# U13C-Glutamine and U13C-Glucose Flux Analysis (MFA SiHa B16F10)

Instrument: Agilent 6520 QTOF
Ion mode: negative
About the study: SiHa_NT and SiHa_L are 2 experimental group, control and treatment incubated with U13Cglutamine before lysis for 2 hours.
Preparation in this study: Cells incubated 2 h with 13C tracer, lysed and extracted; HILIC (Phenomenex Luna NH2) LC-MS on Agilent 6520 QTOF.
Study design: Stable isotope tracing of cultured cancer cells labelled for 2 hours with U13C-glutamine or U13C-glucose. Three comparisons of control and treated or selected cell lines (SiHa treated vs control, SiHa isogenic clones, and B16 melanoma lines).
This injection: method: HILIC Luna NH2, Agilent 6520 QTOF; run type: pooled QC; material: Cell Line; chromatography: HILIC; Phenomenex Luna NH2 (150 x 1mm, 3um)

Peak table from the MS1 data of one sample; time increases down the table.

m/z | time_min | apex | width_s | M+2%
715.510 | 5.21 | 3.6e3 | 44 | -
388.168 | 5.21 | 2.4e3 | 57 | -
255.128 | 5.21 | 1.6e3 | 18 | -
484.220 | 5.23 | 3.0e3 | 33 | -
173.079 | 5.23 | 1.4e3 | 55 | -
356.136 | 5.24 | 3.7e3 | 30 | -
372.120 | 5.24 | 2.6e3 | 19 | -
374.127 | 5.24 | 2.3e3 | 18 | -
335.118 | 5.24 | 2.3e3 | 30 | -
330.112 | 5.24 | 1.3e3 | 11 | -
291.102 | 5.24 | 1.2e3 | 7 | -
331.266 | 5.26 | 1.5e3 | 128 | -
982.995 | 5.26 | 1.2e3 | 20 | -
765.528 | 5.28 | 3.6e3 | 48 | -
173.118 | 5.28 | 2.3e3 | 44 | -
901.584 | 5.28 | 1.6e3 | 43 | -
377.053 | 5.29 | 1.9e3 | 36 | -
385.158 | 5.29 | 1.2e3 | 23 | -
311.136 | 5.31 | 1.8e3 | 22 | -
361.009 | 5.31 | 1.7e3 | 19 | -
424.185 | 5.31 | 1.4e3 | 45 | -
463.199 | 5.31 | 1.3e3 | 21 | -
892.584 | 5.33 | 2.3e3 | 89 | -
407.158 | 5.33 | 2.3e3 | 85 | -
142.066 | 5.33 | 2.2e3 | 27 | -
689.491 | 5.33 | 1.2e3 | 16 | -
289.098 | 5.34 | 3.7e3 | 18 | -
287.100 | 5.34 | 1.4e3 | 43 | -
260.061 | 5.34 | 1.3e3 | 16 | -
902.586 | 5.34 | 1.3e3 | 42 | -
613.234 | 5.34 | 1.2e3 | 20 | -
299.077 | 5.36 | 2.6e3 | 27 | -
557.241 | 5.36 | 1.6e3 | 39 | -
513.158 | 5.36 | 1.4e3 | 25 | -
291.097 | 5.36 | 1.3e3 | 11 | -
289.089 | 5.38 | 3.6e3 | 22 | -
493.195 | 5.38 | 2.0e3 | 27 | -
125.023 | 5.38 | 1.9e3 | 37 | -
235.179 | 5.38 | 1.3e3 | 10 | -
415.156 | 5.39 | 2.8e3 | 34 | -
118.068 | 5.39 | 2.0e3 | 7 | -
159.097 | 5.39 | 1.6e3 | 15 | -
159.125 | 5.39 | 1.3e3 | 14 | -
487.176 | 5.41 | 3.7e3 | 29 | -
429.164 | 5.41 | 2.5e3 | 29 | -
361.008 | 5.41 | 1.7e3 | 22 | -
249.035 | 5.41 | 1.2e3 | 41 | -
519.185 | 5.43 | 2.4e3 | 32 | -
441.135 | 5.43 | 2.2e3 | 40 | -
469.363 | 5.43 | 1.7e3 | 36 | -
502.203 | 5.43 | 1.6e3 | 55 | -
483.192 | 5.43 | 1.5e3 | 14 | -
286.101 | 5.43 | 1.3e3 | 28 | -
600.234 | 5.43 | 1.3e3 | 28 | -
399.115 | 5.44 | 2.7e3 | 47 | -
172.105 | 5.44 | 1.2e3 | 21 | -
867.579 | 5.46 | 4.0e3 | 56 | -
319.123 | 5.46 | 2.4e3 | 7 | -
337.186 | 5.46 | 1.8e3 | 24 | -
330.112 | 5.46 | 1.3e3 | 7 | -
291.103 | 5.46 | 1.3e3 | 6 | -
445.133 | 5.46 | 1.2e3 | 13 | -
187.096 | 5.46 | 1.2e3 | 43 | -
740.522 | 5.48 | 2.9e3 | 66 | -
329.111 | 5.48 | 2.8e3 | 31 | -
246.075 | 5.48 | 2.0e3 | 49 | -
199.132 | 5.48 | 1.2e3 | 15 | -
329.189 | 5.49 | 4.0e3 | 33 | -
150.041 | 5.49 | 3.7e3 | 46 | -
225.069 | 5.49 | 2.7e3 | 48 | -
388.162 | 5.49 | 2.0e3 | 9 | -
230.136 | 5.49 | 1.4e3 | 26 | -
253.108 | 5.49 | 1.3e3 | 9 | -
366.114 | 5.51 | 3.5e3 | 51 | -
209.076 | 5.51 | 1.3e3 | 17 | -
641.212 | 5.51 | 1.2e3 | 29 | -
741.525 | 5.53 | 1.3e3 | 50 | -
245.090 | 5.53 | 1.3e3 | 19 | -
332.108 | 5.53 | 1.2e3 | 15 | -
239.023 | 5.54 | 3.3e3 | 45 | -
868.583 | 5.54 | 2.5e3 | 64 | -
359.120 | 5.56 | 4.2e3 | 62 | -
240.080 | 5.56 | 2.8e3 | 64 | -
842.589 | 5.56 | 2.6e3 | 78 | -
751.541 | 5.56 | 2.3e3 | 70 | -
282.037 | 5.56 | 1.8e3 | 61 | -
368.114 | 5.56 | 1.4e3 | 11 | -
341.121 | 5.56 | 1.2e3 | 33 | -
360.117 | 5.58 | 3.6e3 | 46 | -
615.231 | 5.58 | 3.6e3 | 20 | 23
247.042 | 5.58 | 2.3e3 | 43 | -
185.114 | 5.58 | 1.6e3 | 16 | -
513.163 | 5.58 | 1.2e3 | 13 | -
373.165 | 5.59 | 3.0e3 | 8 | -
233.091 | 5.59 | 1.7e3 | 13 | -
159.103 | 5.59 | 1.4e3 | 6 | -
261.060 | 5.59 | 1.3e3 | 30 | -
443.138 | 5.59 | 1.2e3 | 29 | -
850.592 | 5.59 | 1.2e3 | 38 | -
535.217 | 5.59 | 1.2e3 | 39 | -
844.581 | 5.61 | 1.4e3 | 88 | -
235.179 | 5.61 | 1.2e3 | 9 | -
318.110 | 5.63 | 3.1e3 | 32 | -
159.101 | 5.63 | 1.8e3 | 24 | -
350.092 | 5.64 | 1.5e3 | 14 | -
672.495 | 5.68 | 2.1e3 | 55 | -
291.098 | 5.68 | 1.6e3 | 12 | -
750.538 | 5.69 | 2.8e3 | 64 | -
141.017 | 5.69 | 2.2e3 | 91 | -
600.306 | 5.69 | 1.7e3 | 8 | -
564.215 | 5.69 | 1.3e3 | 56 | -
298.992 | 5.69 | 1.3e3 | 20 | -
495.281 | 5.69 | 1.2e3 | 29 | -
350.088 | 5.71 | 1.6e3 | 11 | -
322.009 | 5.71 | 1.6e3 | 53 | -
299.075 | 5.71 | 1.4e3 | 11 | -
289.100 | 5.74 | 2.2e3 | 11 | -
201.038 | 5.74 | 1.9e3 | 42 | -
724.524 | 5.76 | 2.2e3 | 152 | -
270.207 | 5.78 | 1.8e3 | 36 | -
185.116 | 5.78 | 1.6e3 | 20 | -
268.104 | 5.79 | 2.0e3 | 43 | -
436.163 | 5.79 | 1.6e3 | 34 | -
407.154 | 5.79 | 1.3e3 | 26 | -
805.579 | 5.81 | 1.9e3 | 59 | -
468.159 | 5.83 | 1.8e3 | 15 | -
468.155 | 5.84 | 1.9e3 | 62 | -
804.576 | 5.86 | 3.4e3 | 59 | -
294.116 | 5.86 | 1.5e3 | 12 | -
776.571 | 5.88 | 2.5e3 | 61 | -
289.058 | 5.89 | 2.4e3 | 11 | -
245.092 | 5.89 | 1.6e3 | 15 | -
211.081 | 5.93 | 2.1e3 | 7 | -
826.595 | 5.93 | 1.4e3 | 42 | -
806.566 | 5.94 | 1.7e3 | 54 | -
762.564 | 5.94 | 1.2e3 | 55 | -
211.078 | 5.96 | 2.2e3 | 17 | -
662.227 | 5.98 | 1.5e3 | 19 | -
115.048 | 5.98 | 1.5e3 | 20 | -
245.096 | 5.98 | 1.3e3 | 8 | -
852.605 | 5.99 | 1.7e3 | 53 | -
286.104 | 5.99 | 1.3e3 | 9 | -
120.037 | 5.99 | 1.3e3 | 32 | -
789.584 | 6.01 | 1.9e3 | 40 | -
292.075 | 6.04 | 1.3e3 | 52 | -
662.231 | 6.06 | 1.8e3 | 55 | -
599.230 | 6.08 | 1.3e3 | 8 | -
831.596 | 6.09 | 1.3e3 | 35 | -
289.061 | 6.11 | 2.7e3 | 13 | -
255.235 | 6.11 | 2.6e3 | 13 | -
117.073 | 6.11 | 1.7e3 | 21 | -
774.545 | 6.13 | 3.1e3 | 71 | -
371.115 | 6.14 | 3.2e3 | 49 | -
752.536 | 6.16 | 1.4e3 | 37 | -
372.111 | 6.18 | 2.1e3 | 50 | -
258.920 | 6.18 | 1.8e3 | 76 | -
174.014 | 6.18 | 1.3e3 | 25 | -
265.146 | 6.18 | 1.2e3 | 23 | -
344.127 | 6.21 | 1.3e3 | 10 | -
830.592 | 6.23 | 2.2e3 | 49 | -
248.972 | 6.24 | 2.5e3 | 139 | -
272.102 | 6.24 | 1.5e3 | 56 | -
285.045 | 6.26 | 2.2e3 | 16 | -
345.138 | 6.28 | 3.6e3 | 6 | -
289.065 | 6.28 | 2.9e3 | 7 | -
698.511 | 6.28 | 2.1e3 | 69 | -
416.144 | 6.28 | 1.6e3 | 48 | -
291.101 | 6.28 | 1.3e3 | 5 | -
601.318 | 6.28 | 1.2e3 | 36 | -
432.146 | 6.29 | 2.5e3 | 71 | -
767.540 | 6.29 | 1.2e3 | 32 | -
728.524 | 6.31 | 1.7e3 | 46 | -
292.076 | 6.31 | 1.6e3 | 8 | -
802.591 | 6.33 | 1.3e3 | 31 | -
229.130 | 6.36 | 2.7e3 | 10 | -
723.519 | 6.36 | 1.5e3 | 13 | -
115.041 | 6.36 | 1.3e3 | 8 | -
229.127 | 6.39 | 2.4e3 | 8 | -
428.111 | 6.41 | 1.2e3 | 43 | -
275.107 | 6.43 | 1.9e3 | 89 | -
982.998 | 6.43 | 1.6e3 | 154 | -
209.066 | 6.43 | 1.3e3 | 5 | -
243.081 | 6.44 | 1.7e3 | 7 | -
289.065 | 6.46 | 2.8e3 | 6 | -
174.016 | 6.46 | 1.4e3 | 16 | -
194.931 | 6.46 | 1.2e3 | 7 | -
265.150 | 6.49 | 1.2e3 | 9 | -
212.078 | 6.51 | 1.2e3 | 25 | -
319.126 | 6.56 | 3.9e3 | 124 | -
348.153 | 6.56 | 2.6e3 | 72 | -
292.075 | 6.56 | 1.6e3 | 8 | -
335.138 | 6.56 | 1.4e3 | 62 | -
217.031 | 6.58 | 1.3e3 | 35 | -
115.041 | 6.59 | 2.4e3 | 28 | -
599.502 | 6.61 | 2.3e3 | 45 | -
258.921 | 6.61 | 2.3e3 | 7 | -
245.092 | 6.61 | 2.3e3 | 57 | -
253.020 | 6.61 | 1.8e3 | 85 | -
291.104 | 6.61 | 1.4e3 | 23 | -
270.207 | 6.63 | 2.2e3 | 32 | -
